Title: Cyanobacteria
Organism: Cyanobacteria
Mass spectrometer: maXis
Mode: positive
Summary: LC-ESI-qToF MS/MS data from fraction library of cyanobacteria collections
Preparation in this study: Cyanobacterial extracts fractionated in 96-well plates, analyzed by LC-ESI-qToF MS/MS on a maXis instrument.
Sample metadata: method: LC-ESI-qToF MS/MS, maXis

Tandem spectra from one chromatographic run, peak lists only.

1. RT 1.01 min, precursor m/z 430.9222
158.9629 : 20
176.0547 : 5
185.8852 : 5
225.0891 : 5
226.9510 : 100
227.9483 : 13
228.9544 : 8
311.2978 : 5
329.0164 : 5
352.8815 : 5
362.9307 : 6
428.2287 : 6
429.1835 : 7
429.3171 : 10

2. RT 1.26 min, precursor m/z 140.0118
91.0020 : 5
97.9943 : 77
98.9907 : 11
99.0103 : 6
99.9898 : 5
100.0120 : 7
106.9985 : 100
107.9983 : 25
108.9965 : 6
109.0079 : 6
110.0065 : 12
114.9980 : 5
116.0047 : 45
118.0163 : 5

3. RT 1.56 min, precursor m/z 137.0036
89.9664 : 4
90.9811 : 4
97.9934 : 100
98.9895 : 4
100.0071 : 4
106.9994 : 42
109.0109 : 5
114.9831 : 5
116.0045 : 35
116.9011 : 4
120.9860 : 4
121.9754 : 6
134.9410 : 6
134.9781 : 10

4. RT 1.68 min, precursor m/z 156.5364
90.9830 : 7
97.9936 : 100
98.9932 : 13
106.9994 : 100
107.9980 : 23
110.9953 : 7
113.9632 : 18
116.0046 : 42
116.0633 : 7
116.9763 : 10
137.0013 : 77
137.9979 : 13
146.0059 : 87
147.0068 : 9

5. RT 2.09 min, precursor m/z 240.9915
116.9679 : 7
120.0619 : 7
134.9790 : 11
162.9723 : 100
164.9718 : 16
170.9665 : 6
177.1102 : 7
180.9866 : 18
182.0227 : 7
182.9152 : 9
182.9745 : 7
201.0472 : 7
225.0535 : 9
225.1819 : 6

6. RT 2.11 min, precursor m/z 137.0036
90.9868 : 8
97.8984 : 7
97.9936 : 100
98.9936 : 7
106.9985 : 81
107.9985 : 10
108.9996 : 7
115.9754 : 6
116.0046 : 29
116.9683 : 6
117.0022 : 8
120.0017 : 7
125.0120 : 8
131.9964 : 7

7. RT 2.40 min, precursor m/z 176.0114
97.9946 : 100
98.0206 : 11
98.9911 : 13
100.0727 : 10
101.0027 : 57
106.9998 : 90
116.0057 : 47
116.9657 : 11
116.9997 : 10
134.9373 : 10
137.0006 : 71
140.0056 : 23
146.0057 : 64
167.9791 : 10

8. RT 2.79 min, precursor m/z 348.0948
67.0741 : 14
154.0343 : 9
155.0884 : 9
179.1100 : 9
188.0842 : 9
209.9912 : 9
230.0247 : 18
248.0349 : 100
249.0411 : 14
250.0332 : 9
288.1429 : 9
289.1484 : 9
339.1325 : 9
341.0153 : 9

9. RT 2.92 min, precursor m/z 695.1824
120.0160 : 17
176.0726 : 19
220.0349 : 25
226.0536 : 100
270.0140 : 87
271.0179 : 19
272.0206 : 20
367.2035 : 16
368.2127 : 17
369.1570 : 24
370.0691 : 85
371.1825 : 48
373.1156 : 21
373.1643 : 17

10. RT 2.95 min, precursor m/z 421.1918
132.0808 : 12
176.0709 : 11
193.9611 : 15
205.0802 : 11
207.0745 : 13
226.0527 : 100
227.0566 : 19
228.0519 : 11
245.0250 : 30
246.0324 : 12
280.0294 : 16
313.9764 : 11
342.0142 : 61
343.0135 : 11

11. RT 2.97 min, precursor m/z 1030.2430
226.0531 : 43
248.0347 : 63
270.0159 : 77
295.9704 : 37
337.0454 : 32
348.0873 : 75
381.0484 : 47
395.0526 : 42
425.0259 : 40
487.0063 : 100
505.0177 : 73
540.6058 : 36
605.0693 : 70
705.1260 : 50

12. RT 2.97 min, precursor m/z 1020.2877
208.0366 : 5
220.0338 : 7
226.0529 : 20
248.0336 : 9
270.0174 : 100
271.0209 : 12
348.0866 : 10
370.0694 : 38
371.0707 : 11
539.0505 : 5
695.1674 : 54
696.1695 : 23
697.1695 : 9
717.1525 : 5

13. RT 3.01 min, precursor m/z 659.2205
226.0518 : 63
228.0545 : 32
234.0552 : 100
236.0446 : 18
248.0349 : 24
333.1353 : 16
333.1708 : 27
334.1065 : 99
335.1080 : 34
335.1487 : 21
336.0872 : 20
337.1012 : 15
348.0858 : 30
349.0887 : 15

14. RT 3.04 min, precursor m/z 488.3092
133.1010 : 76
153.9555 : 71
223.0902 : 69
265.1137 : 76
284.9964 : 100
299.1119 : 92
326.1278 : 74
349.2052 : 68
376.1260 : 71
397.1154 : 68
413.2688 : 78
485.1110 : 87
485.2327 : 72
486.1040 : 83

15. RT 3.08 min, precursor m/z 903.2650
241.0339 : 4
263.0137 : 44
265.0101 : 8
307.0006 : 9
350.9926 : 32
351.9961 : 7
352.9875 : 5
363.0604 : 10
407.0547 : 20
463.1181 : 100
464.1223 : 30
465.1140 : 15
465.2374 : 4
466.1115 : 4

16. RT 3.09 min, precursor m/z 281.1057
105.9810 : 55
110.9801 : 100
112.9581 : 66
151.9830 : 69
155.0413 : 54
157.0202 : 57
159.9769 : 86
161.9363 : 54
197.0968 : 61
217.2047 : 57
240.9796 : 80
263.2048 : 62
278.9779 : 83
279.1911 : 99

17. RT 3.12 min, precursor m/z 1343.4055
263.0117 : 4
329.0068 : 3
350.9934 : 8
407.0574 : 16
408.0535 : 7
409.0550 : 5
463.1181 : 100
464.1205 : 23
465.1171 : 9
466.1132 : 4
505.0141 : 3
903.2477 : 19
904.2485 : 7
905.2531 : 6

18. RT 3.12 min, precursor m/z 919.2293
234.9825 : 24
278.9734 : 36
350.9951 : 31
463.1216 : 41
479.0900 : 26
480.0864 : 20
518.9995 : 100
519.9960 : 21
520.9899 : 29
549.0733 : 20
619.0614 : 22
789.9941 : 21
819.1531 : 24
919.2176 : 74

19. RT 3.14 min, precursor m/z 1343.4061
263.0153 : 4
285.0189 : 2
350.9913 : 4
407.0541 : 17
408.0580 : 1
409.0505 : 2
463.1186 : 100
464.1203 : 15
465.1155 : 10
466.1132 : 2
903.2463 : 26
904.2501 : 9
905.2416 : 5
906.2437 : 3

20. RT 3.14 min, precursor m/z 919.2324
278.9807 : 37
284.9922 : 15
285.0211 : 13
296.9850 : 28
397.9834 : 13
463.1161 : 14
479.0873 : 42
485.1019 : 19
519.0014 : 100
520.9996 : 18
619.0717 : 18
719.1228 : 17
789.9988 : 13
819.1475 : 23

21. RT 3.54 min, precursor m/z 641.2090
132.0845 : 5
140.0103 : 3
154.0629 : 8
232.0407 : 55
233.0412 : 11
234.0376 : 6
276.0297 : 26
277.0371 : 6
332.0926 : 100
333.0939 : 21
334.0913 : 7
347.1850 : 4
524.2458 : 3
540.2403 : 5

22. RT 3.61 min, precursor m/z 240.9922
121.1020 : 11
134.0232 : 11
138.0038 : 10
153.0528 : 11
160.8263 : 12
162.9735 : 100
164.0937 : 13
169.0977 : 10
173.0047 : 10
180.9850 : 21
181.9822 : 11
192.0793 : 11
196.0741 : 11
227.0161 : 10

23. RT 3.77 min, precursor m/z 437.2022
179.0462 : 24
181.0652 : 27
189.0847 : 24
208.0406 : 26
247.0284 : 26
291.1692 : 26
354.2328 : 25
366.1609 : 25
378.1938 : 25
389.1435 : 25
395.0318 : 48
434.2902 : 31
435.2094 : 100
435.2664 : 45

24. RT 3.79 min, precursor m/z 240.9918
116.9663 : 3
127.0737 : 5
133.1009 : 4
139.8595 : 3
153.0085 : 3
162.9731 : 100
163.9749 : 7
164.9699 : 9
180.9828 : 14
197.1240 : 3
218.0797 : 4
239.0803 : 5
239.1630 : 11
239.2034 : 4

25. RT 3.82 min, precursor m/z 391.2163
179.0698 : 12
191.0669 : 100
192.0717 : 17
223.0555 : 16
245.1156 : 37
247.1280 : 17
263.0883 : 34
285.1434 : 14
303.1209 : 16
323.1595 : 11
355.1922 : 19
357.1994 : 11
389.1958 : 12
389.2235 : 11

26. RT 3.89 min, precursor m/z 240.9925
44.9797 : 3
91.0534 : 3
98.9015 : 3
123.0903 : 6
126.0312 : 4
131.0494 : 3
135.1201 : 4
162.9736 : 100
163.9738 : 6
164.9693 : 6
180.9846 : 22
204.9118 : 4
212.2153 : 3
239.1620 : 17

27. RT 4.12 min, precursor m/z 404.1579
141.9900 : 3
154.0639 : 7
181.1187 : 2
186.0503 : 3
248.0353 : 100
249.0379 : 15
250.0346 : 3
304.0983 : 50
305.0988 : 11
306.0989 : 3
348.0840 : 3
349.0817 : 2
401.2268 : 3
402.2254 : 3

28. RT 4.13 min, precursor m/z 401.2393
141.9882 : 6
164.0504 : 11
176.0811 : 6
179.0834 : 7
186.0510 : 12
219.0978 : 7
229.0810 : 7
242.0127 : 6
248.0347 : 100
249.0387 : 10
259.0753 : 7
304.0946 : 37
341.2213 : 7
348.0900 : 15

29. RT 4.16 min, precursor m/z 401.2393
147.1184 : 5
193.0516 : 5
204.0456 : 5
226.0529 : 8
248.0346 : 100
249.0372 : 13
269.1177 : 6
275.1059 : 5
300.1004 : 8
304.0975 : 36
304.6931 : 5
305.0985 : 13
338.1804 : 6
364.9013 : 5

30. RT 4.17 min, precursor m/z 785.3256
154.0566 : 5
248.0340 : 39
249.0363 : 6
304.0984 : 34
348.0909 : 12
401.1847 : 6
401.2326 : 6
403.2582 : 7
404.1493 : 100
404.2330 : 7
405.1519 : 27
406.1571 : 9
407.2155 : 5
417.2323 : 5

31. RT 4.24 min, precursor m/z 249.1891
95.0845 : 51
101.0127 : 40
109.0995 : 100
121.1016 : 42
131.0828 : 56
137.0978 : 38
147.1136 : 61
149.1338 : 55
151.0356 : 44
163.1138 : 85
173.1303 : 51
179.1394 : 64
189.1766 : 55
233.1885 : 42

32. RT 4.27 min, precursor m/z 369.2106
179.0756 : 30
211.0643 : 48
223.1378 : 46
229.0782 : 46
229.9858 : 35
256.0285 : 31
259.1013 : 34
261.1460 : 38
289.1752 : 100
290.1773 : 32
293.2111 : 79
324.1540 : 37
325.2658 : 30
367.2096 : 81

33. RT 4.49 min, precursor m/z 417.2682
136.0494 : 57
137.0191 : 69
175.0318 : 48
175.0766 : 61
177.0494 : 59
179.0645 : 82
219.0986 : 100
220.0992 : 52
255.0772 : 81
289.1079 : 58
329.1366 : 94
381.2078 : 58
397.3073 : 55
415.3126 : 61

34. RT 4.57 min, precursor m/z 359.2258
107.0840 : 21
149.0996 : 15
179.1075 : 15
181.1255 : 18
211.0705 : 13
219.0979 : 48
238.0871 : 12
245.2121 : 13
283.1322 : 14
290.0356 : 15
321.1968 : 16
325.2210 : 16
339.1578 : 23
357.2047 : 100

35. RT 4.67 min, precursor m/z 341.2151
107.0470 : 27
135.1221 : 26
137.0702 : 29
166.0319 : 27
186.7844 : 31
194.8642 : 33
198.0625 : 31
243.9609 : 31
262.0381 : 40
263.0273 : 30
273.9549 : 27
323.0294 : 31
323.1947 : 100
339.1962 : 76

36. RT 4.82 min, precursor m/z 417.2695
128.9684 : 66
133.0650 : 60
135.1293 : 79
147.9647 : 67
151.0798 : 66
177.0546 : 65
177.1102 : 65
181.0761 : 69
253.0723 : 61
307.1510 : 99
340.0977 : 74
379.2940 : 100
398.3420 : 62
414.2314 : 86

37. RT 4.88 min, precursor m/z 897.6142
211.0648 : 49
225.0784 : 10
229.0763 : 37
231.0738 : 12
307.1563 : 96
325.1679 : 67
326.1726 : 17
329.1613 : 13
331.1767 : 13
343.1757 : 18
383.1716 : 24
497.2561 : 11
611.3810 : 100
612.3820 : 26

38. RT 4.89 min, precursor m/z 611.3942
189.1314 : 13
193.0511 : 13
199.0613 : 18
209.0899 : 11
211.0639 : 100
212.0673 : 35
229.0757 : 41
247.0847 : 29
307.1557 : 92
308.1567 : 13
325.1676 : 52
326.1696 : 28
343.1777 : 25
383.1683 : 15

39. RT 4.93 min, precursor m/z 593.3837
149.0924 : 7
149.9273 : 3
165.0977 : 3
178.0968 : 3
207.0993 : 36
208.1057 : 6
229.0792 : 5
250.0450 : 3
291.1591 : 4
308.1635 : 4
309.2038 : 100
310.2086 : 16
350.2361 : 3
457.2294 : 3

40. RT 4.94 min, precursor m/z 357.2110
153.0504 : 12
159.0807 : 6
190.0981 : 10
215.1032 : 6
216.1109 : 13
229.1193 : 41
230.1226 : 6
269.1465 : 7
270.1592 : 100
271.1606 : 17
287.1633 : 10
339.1610 : 12
355.1859 : 7
355.2917 : 6

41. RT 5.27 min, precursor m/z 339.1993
123.0128 : 11
143.0883 : 11
161.1293 : 15
190.9885 : 10
206.1182 : 32
207.1161 : 27
211.1030 : 13
259.2812 : 13
301.1423 : 10
308.1279 : 12
323.1962 : 100
324.1979 : 13
336.2487 : 11
337.2362 : 22

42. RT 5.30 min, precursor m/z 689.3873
107.0841 : 9
179.0727 : 8
230.1316 : 11
259.1296 : 20
271.1282 : 47
272.1394 : 12
273.1353 : 11
339.1958 : 20
355.1530 : 13
355.2783 : 9
357.2014 : 100
358.2071 : 14
372.2272 : 16
375.1458 : 12

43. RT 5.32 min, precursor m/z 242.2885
107.9674 : 35
120.0334 : 33
156.0889 : 38
157.0402 : 37
162.9720 : 100
163.9806 : 58
165.0231 : 38
171.0209 : 40
187.0947 : 40
197.0961 : 50
197.1240 : 38
217.1637 : 34
223.1673 : 41
238.0873 : 35

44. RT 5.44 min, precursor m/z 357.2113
121.0285 : 6
150.0641 : 5
179.0674 : 7
191.0678 : 100
192.0706 : 10
203.1021 : 4
213.1251 : 50
214.1263 : 7
219.0981 : 5
231.0994 : 100
232.1024 : 18
279.1932 : 4
339.1902 : 11
355.1581 : 10

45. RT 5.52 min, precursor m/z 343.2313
101.0086 : 59
154.1208 : 76
159.1147 : 59
195.0354 : 100
211.0540 : 61
256.1302 : 61
263.2114 : 59
266.0735 : 60
280.1797 : 66
318.0907 : 58
324.2003 : 58
326.2155 : 81
327.1937 : 69
341.2096 : 96

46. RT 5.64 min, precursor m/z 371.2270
168.0661 : 43
171.0314 : 46
189.1584 : 48
200.9793 : 55
201.1091 : 42
207.2203 : 45
230.1245 : 50
233.0870 : 49
237.2190 : 44
280.1697 : 47
293.2001 : 76
295.1116 : 55
331.7223 : 46
355.1545 : 100

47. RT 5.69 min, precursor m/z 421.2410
78.9625 : 26
151.0339 : 32
179.0679 : 36
205.0902 : 32
207.9515 : 23
239.1019 : 25
261.2327 : 23
321.1730 : 33
323.2173 : 47
333.1744 : 29
343.2059 : 22
351.1779 : 43
379.1822 : 22
419.2741 : 100

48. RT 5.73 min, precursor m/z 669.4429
151.0343 : 12
207.0958 : 14
229.0848 : 13
246.1232 : 11
269.1111 : 12
333.1844 : 22
335.2177 : 36
336.2153 : 9
339.1980 : 17
341.2096 : 13
357.1634 : 11
357.2040 : 100
358.2046 : 28
359.2198 : 29

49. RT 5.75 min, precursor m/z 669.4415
129.0497 : 11
229.0809 : 24
232.1478 : 12
233.1141 : 18
247.1302 : 11
269.1122 : 15
274.0869 : 12
335.2160 : 40
339.1858 : 30
357.2011 : 100
358.2007 : 11
359.2177 : 64
360.2179 : 13
666.3928 : 12

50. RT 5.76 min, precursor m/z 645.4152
149.0940 : 4
175.1088 : 3
195.0954 : 3
207.0987 : 26
208.1042 : 3
247.1290 : 22
248.1319 : 6
317.2051 : 16
318.2140 : 7
333.1722 : 4
335.2198 : 100
336.2205 : 15
337.2185 : 3
351.1824 : 4

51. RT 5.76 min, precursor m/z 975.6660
223.0611 : 28
229.0750 : 16
249.0828 : 15
333.1741 : 100
334.1753 : 24
351.1838 : 71
352.1880 : 17
369.1949 : 17
395.1736 : 15
505.2991 : 20
628.3918 : 17
645.3957 : 33
663.4144 : 17
817.6507 : 16

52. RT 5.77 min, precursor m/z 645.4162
207.0987 : 52
208.1011 : 7
233.1160 : 8
247.1285 : 10
248.1319 : 4
317.2087 : 13
318.2124 : 7
333.1725 : 8
335.2185 : 100
336.2207 : 39
351.1869 : 9
367.1707 : 4
627.3838 : 5
645.4103 : 4

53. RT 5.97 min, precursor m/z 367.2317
133.1099 : 30
158.9639 : 28
193.0984 : 35
213.1698 : 29
278.0315 : 29
309.6669 : 32
315.2335 : 36
338.3448 : 27
349.2076 : 98
350.2154 : 31
351.2250 : 31
365.1361 : 33
365.2034 : 100
365.2685 : 55

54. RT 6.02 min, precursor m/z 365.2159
109.1037 : 32
185.1289 : 26
191.1509 : 28
193.1123 : 25
199.1410 : 27
239.1325 : 26
286.1432 : 34
286.3082 : 34
291.1868 : 34
329.1787 : 32
347.1881 : 26
349.2115 : 100
349.2616 : 34
350.2193 : 39

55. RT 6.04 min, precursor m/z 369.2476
109.0642 : 19
235.0507 : 15
242.7782 : 15
277.1432 : 16
287.0508 : 15
317.2466 : 17
319.1992 : 15
322.1752 : 14
327.2005 : 19
349.2048 : 17
349.2778 : 27
351.2257 : 13
352.2240 : 23
367.2252 : 100

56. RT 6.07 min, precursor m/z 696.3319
139.0324 : 6
173.9880 : 6
190.0985 : 13
231.0995 : 8
286.1952 : 6
341.2113 : 19
342.2113 : 9
343.2087 : 6
359.2173 : 100
360.2227 : 16
371.2156 : 9
377.2347 : 7
389.2236 : 9
596.2681 : 15

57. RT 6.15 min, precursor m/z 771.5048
161.0913 : 71
169.1183 : 63
177.0727 : 66
321.1448 : 65
335.1185 : 68
336.1298 : 77
337.2473 : 81
383.2142 : 65
408.2272 : 76
421.2187 : 76
429.2545 : 65
451.2011 : 63
455.2624 : 70
471.3068 : 100

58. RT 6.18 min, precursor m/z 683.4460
128.0432 : 49
161.0940 : 47
162.2024 : 51
211.0048 : 47
228.1721 : 51
235.1352 : 47
345.2386 : 66
357.1983 : 51
365.1066 : 49
369.2346 : 100
383.1935 : 47
383.2203 : 50
385.1432 : 50
633.3516 : 48

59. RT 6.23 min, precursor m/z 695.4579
191.0682 : 40
235.1287 : 29
253.1599 : 20
337.2347 : 26
338.2370 : 13
341.2083 : 15
359.2177 : 96
360.2179 : 33
363.1884 : 14
365.2053 : 20
371.2192 : 14
381.2029 : 24
383.2184 : 100
384.2238 : 25

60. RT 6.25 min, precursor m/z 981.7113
239.0948 : 68
257.1062 : 42
335.1890 : 100
336.1903 : 11
353.1987 : 56
354.2068 : 11
359.2161 : 11
371.2099 : 19
439.2373 : 18
535.3307 : 23
536.3330 : 15
667.4452 : 69
668.4470 : 29
673.4623 : 12

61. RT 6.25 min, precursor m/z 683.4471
121.1022 : 55
199.1469 : 49
239.1008 : 50
288.1378 : 54
335.1688 : 45
337.2325 : 47
339.6646 : 45
359.2210 : 83
363.2800 : 47
371.1603 : 100
428.2169 : 49
457.2167 : 52
566.7899 : 45
681.3594 : 48

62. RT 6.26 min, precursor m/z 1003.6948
195.0299 : 15
239.0964 : 37
335.1889 : 29
353.2010 : 27
357.1736 : 100
358.1761 : 14
375.1841 : 39
381.1945 : 17
461.2289 : 20
557.3155 : 20
558.3184 : 14
689.4269 : 23
690.4243 : 16
695.4447 : 16

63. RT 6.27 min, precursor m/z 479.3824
135.1116 : 20
183.1399 : 19
217.1449 : 15
279.2326 : 18
331.2636 : 23
335.1849 : 17
336.1961 : 18
425.3349 : 15
443.3515 : 35
444.3490 : 17
461.3631 : 100
462.3634 : 35
463.3732 : 24
477.3164 : 16

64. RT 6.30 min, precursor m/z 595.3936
151.0063 : 30
170.1217 : 28
195.1461 : 29
257.0996 : 29
279.1919 : 56
279.2334 : 100
291.2270 : 37
297.2454 : 55
360.1949 : 29
391.3519 : 40
479.3708 : 48
480.2133 : 30
509.2679 : 33
593.4769 : 66

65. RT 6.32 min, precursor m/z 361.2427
189.1258 : 38
191.0705 : 40
217.0795 : 61
232.1420 : 82
245.1104 : 47
255.1733 : 72
257.1081 : 42
273.1454 : 100
275.1611 : 58
315.1929 : 65
325.2121 : 39
341.2057 : 84
343.2233 : 39
359.2180 : 69

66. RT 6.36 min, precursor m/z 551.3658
107.0842 : 42
129.0655 : 40
143.0718 : 37
153.0923 : 42
171.0623 : 37
177.0253 : 43
235.0996 : 43
242.1770 : 37
261.2166 : 70
297.2560 : 42
377.3002 : 41
394.1699 : 41
461.2043 : 37
465.2514 : 100

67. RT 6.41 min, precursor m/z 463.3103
95.0891 : 56
107.0471 : 56
107.0821 : 53
203.0642 : 57
212.0702 : 56
236.2943 : 53
261.1812 : 66
262.0632 : 55
279.2012 : 56
301.1184 : 67
343.0953 : 53
377.1938 : 100
445.3236 : 57
460.2302 : 53

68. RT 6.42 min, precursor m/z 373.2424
125.0942 : 67
156.0841 : 69
185.1426 : 68
189.1203 : 59
197.0152 : 62
230.1256 : 100
252.0632 : 65
279.2327 : 69
283.2532 : 63
289.0248 : 62
297.1497 : 69
331.6609 : 67
335.1816 : 90
335.3100 : 72

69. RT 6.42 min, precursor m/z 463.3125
109.0996 : 81
121.1022 : 81
127.0498 : 79
155.0663 : 84
156.0791 : 91
204.1179 : 97
247.0860 : 91
257.1858 : 84
287.2668 : 84
353.1943 : 98
362.6544 : 100
365.1563 : 86
365.3161 : 84
461.3052 : 95

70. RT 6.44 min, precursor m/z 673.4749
193.0817 : 15
207.0973 : 19
217.0799 : 6
229.0808 : 43
233.1142 : 12
337.2336 : 43
338.2345 : 9
341.2082 : 14
343.2244 : 11
357.1967 : 7
359.2155 : 100
360.2209 : 23
361.2342 : 37
362.2333 : 6

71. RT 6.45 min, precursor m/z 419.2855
140.9939 : 36
149.0216 : 36
169.0486 : 35
203.1436 : 33
207.0982 : 100
208.0972 : 62
251.0908 : 41
279.1247 : 46
309.2366 : 41
335.1932 : 41
337.2302 : 46
338.2376 : 67
358.1843 : 37
377.1996 : 37

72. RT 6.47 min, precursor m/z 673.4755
193.0826 : 5
207.0971 : 5
217.0803 : 5
229.0782 : 11
233.1118 : 5
337.2349 : 18
338.2383 : 6
341.2060 : 4
342.2080 : 2
343.2253 : 4
359.2168 : 100
360.2201 : 17
361.2354 : 45
362.2371 : 9

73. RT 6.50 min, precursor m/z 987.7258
211.0653 : 18
217.0785 : 32
229.0808 : 52
335.1910 : 28
336.1940 : 17
341.2069 : 53
353.1982 : 14
354.2081 : 12
355.2030 : 13
359.2163 : 100
360.2205 : 28
507.2991 : 15
673.4640 : 63
674.4626 : 48

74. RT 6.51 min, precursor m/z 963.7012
335.1901 : 100
336.1886 : 15
339.2209 : 19
341.2006 : 17
353.1982 : 57
354.2008 : 20
359.2180 : 15
367.1961 : 22
371.2076 : 14
491.3232 : 19
507.3047 : 24
508.3001 : 24
649.4335 : 73
651.4360 : 12

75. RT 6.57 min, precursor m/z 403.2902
147.1162 : 26
152.0648 : 31
159.0044 : 23
173.0209 : 100
176.1580 : 22
196.0499 : 23
196.0933 : 82
264.0002 : 35
290.1331 : 29
337.2372 : 23
360.2254 : 28
370.3319 : 21
387.1847 : 34
401.2217 : 30

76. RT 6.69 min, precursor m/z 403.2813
159.1159 : 28
160.1198 : 17
187.1473 : 10
193.1973 : 10
205.1564 : 14
229.1623 : 11
255.1659 : 9
304.0992 : 10
365.3204 : 59
366.3249 : 15
383.3304 : 100
384.3318 : 20
401.2168 : 10
401.3355 : 21

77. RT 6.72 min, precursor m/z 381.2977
94.0618 : 33
136.1096 : 35
161.1143 : 23
213.1017 : 100
255.1489 : 100
255.1978 : 21
256.1696 : 21
297.2000 : 47
298.2015 : 30
331.2626 : 84
332.2638 : 23
339.2441 : 90
349.2757 : 25
363.2863 : 45

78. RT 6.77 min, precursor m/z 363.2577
135.0774 : 42
233.1454 : 7
234.1593 : 100
235.1293 : 9
235.1619 : 23
236.1659 : 4
249.1470 : 6
251.1628 : 8
263.1592 : 11
275.1599 : 5
286.3113 : 8
329.2517 : 4
345.2355 : 6
361.2304 : 12

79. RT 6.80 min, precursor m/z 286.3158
133.1009 : 58
145.1048 : 70
163.0170 : 61
201.1599 : 70
203.1209 : 58
211.1003 : 62
211.1292 : 65
234.0631 : 59
234.1758 : 100
247.1352 : 77
255.1405 : 96
268.9185 : 58
278.1877 : 78
284.2905 : 100

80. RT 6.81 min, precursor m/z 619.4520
175.1106 : 71
291.2370 : 67
303.1351 : 64
311.2574 : 100
313.1336 : 74
319.0107 : 70
321.1721 : 77
364.2742 : 74
369.2291 : 66
390.1417 : 77
418.1816 : 77
469.3219 : 76
536.7318 : 66
602.3800 : 71

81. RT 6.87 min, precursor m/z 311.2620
174.9396 : 2
190.1645 : 2
221.1469 : 3
222.1535 : 2
233.1598 : 3
249.0515 : 2
260.7987 : 2
270.0720 : 2
270.9591 : 2
287.1993 : 2
291.2664 : 2
293.2431 : 3
302.7370 : 2
309.2047 : 100

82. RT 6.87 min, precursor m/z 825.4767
295.1506 : 46
352.2563 : 21
397.1886 : 34
479.2599 : 77
493.2771 : 49
553.2966 : 94
554.3063 : 34
567.3153 : 36
568.3208 : 28
655.3254 : 63
669.3351 : 22
677.3740 : 24
751.4221 : 100
752.4178 : 33

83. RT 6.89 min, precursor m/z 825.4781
281.1315 : 20
295.1491 : 24
397.1809 : 20
479.2617 : 52
480.2661 : 19
493.2810 : 22
553.2967 : 100
554.3011 : 22
655.3362 : 26
669.3490 : 28
677.3870 : 19
678.3807 : 20
751.4203 : 63
752.4238 : 28

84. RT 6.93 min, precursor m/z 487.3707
141.0697 : 57
145.1001 : 55
150.0955 : 48
226.0638 : 58
241.0602 : 48
244.2691 : 54
281.1502 : 51
318.6627 : 54
389.2188 : 49
401.1930 : 48
402.2361 : 51
445.6893 : 56
485.2771 : 100
485.7925 : 57

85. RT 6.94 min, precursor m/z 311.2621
184.0664 : 4
221.1491 : 7
230.9539 : 4
265.2595 : 5
268.1571 : 4
293.2468 : 4
309.1258 : 6
309.2040 : 100

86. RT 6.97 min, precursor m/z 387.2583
178.0973 : 29
207.0974 : 8
215.1397 : 35
219.0986 : 26
259.1308 : 100
260.1307 : 19
309.2033 : 23
311.2544 : 31
312.2615 : 8
321.1809 : 22
369.2390 : 15
370.2451 : 9
385.2287 : 16
385.2903 : 14

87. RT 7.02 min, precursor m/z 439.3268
88.1055 : 29
189.1369 : 29
206.8855 : 29
255.2077 : 35
345.2379 : 35
351.2221 : 33
372.8526 : 33
384.3412 : 32
403.3544 : 38
404.2935 : 38
410.2674 : 31
437.2342 : 100
437.2752 : 34
437.2860 : 41

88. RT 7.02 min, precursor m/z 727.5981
203.1836 : 5
218.9598 : 5
241.1470 : 4
270.3275 : 4
309.2371 : 6
311.2556 : 100
312.2579 : 29
313.2547 : 6
383.0867 : 5
387.2408 : 4
393.2858 : 5
397.2029 : 5
439.3188 : 50
440.3222 : 23

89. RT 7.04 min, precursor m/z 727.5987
168.0953 : 1
256.2675 : 1
259.0886 : 1
311.2552 : 100
312.2569 : 20
313.2646 : 3
359.2854 : 1
376.2665 : 2
439.3185 : 60
440.3189 : 18
441.3156 : 2
449.2218 : 2
475.0790 : 2
530.1867 : 2

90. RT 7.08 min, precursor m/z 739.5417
189.0984 : 7
279.0517 : 7
311.2527 : 9
322.0968 : 8
372.2683 : 7
401.1431 : 10
409.2545 : 8
439.2630 : 7
439.3169 : 100
440.3205 : 31
441.2758 : 7
441.3145 : 9
455.2966 : 13
558.4058 : 8

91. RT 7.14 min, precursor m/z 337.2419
154.1236 : 4
179.0571 : 4
233.1874 : 100
234.1910 : 10
259.1302 : 4
291.1614 : 9
292.1773 : 4
293.1744 : 6
303.2282 : 12
309.1746 : 5
319.2229 : 11
335.1914 : 9
335.2249 : 5
335.2875 : 6
